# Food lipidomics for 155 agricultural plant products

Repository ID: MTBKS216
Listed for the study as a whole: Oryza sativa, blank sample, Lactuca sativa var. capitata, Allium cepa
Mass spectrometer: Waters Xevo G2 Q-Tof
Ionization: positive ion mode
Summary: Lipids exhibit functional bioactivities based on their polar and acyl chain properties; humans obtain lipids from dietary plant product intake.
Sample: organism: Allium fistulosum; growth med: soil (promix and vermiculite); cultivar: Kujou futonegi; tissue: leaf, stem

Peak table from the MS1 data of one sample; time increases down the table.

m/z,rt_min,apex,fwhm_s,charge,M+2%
888.5831,4.69,6.8e2,11,-,-
568.4436,4.69,4.2e2,13,-,-
611.5508,4.73,1.3e3,16,-,-
796.5783,4.73,8.5e2,15,-,-
977.5976,4.73,7.0e2,13,-,-
689.4960,4.73,3.6e2,14,-,-
149.0270,4.73,3.2e2,18,-,-
792.5575,4.73,3.1e2,34,-,-
806.5859,4.80,9.1e2,8,-,-
570.4322,4.80,4.3e2,13,-,-
1009.6077,4.80,3.4e2,13,-,-
118.0841,4.80,3.2e2,32,-,-
838.6347,4.83,1.2e3,13,-,-
171.1491,4.83,5.3e2,15,-,-
811.5997,4.83,4.0e2,14,-,-
690.5283,4.83,2.7e2,16,-,-
716.5098,4.87,7.4e2,23,-,-
149.9362,4.87,4.6e2,16,-,-
901.5438,4.87,2.9e2,12,-,-
623.5434,4.90,8.7e2,17,-,-
949.5956,4.90,6.5e2,9,-,-
170.1272,4.90,6.3e2,25,-,-
391.2810,4.94,1.3e3,23,-,-
896.6746,4.94,1.0e3,10,-,-
147.9328,4.94,6.9e2,32,-,-
430.3766,4.94,4.6e2,16,-,-
791.6191,4.95,1.6e3,13,1,-
714.5007,4.95,7.1e2,15,-,-
662.5570,4.95,5.3e2,11,-,-
827.6566,4.95,2.7e2,17,-,-
598.4325,4.97,3.8e2,10,-,-
129.1016,4.97,3.2e2,9,-,-
673.5836,5.00,1.4e3,7,-,-
429.3709,5.00,1.1e3,8,-,-
798.6200,5.00,8.1e2,13,-,-
570.5219,5.00,2.8e2,10,-,-
781.5583,5.02,1.0e3,11,-,-
551.4330,5.02,9.7e2,13,-,-
802.6094,5.02,6.0e2,17,-,-
392.2845,5.02,3.2e2,23,-,-
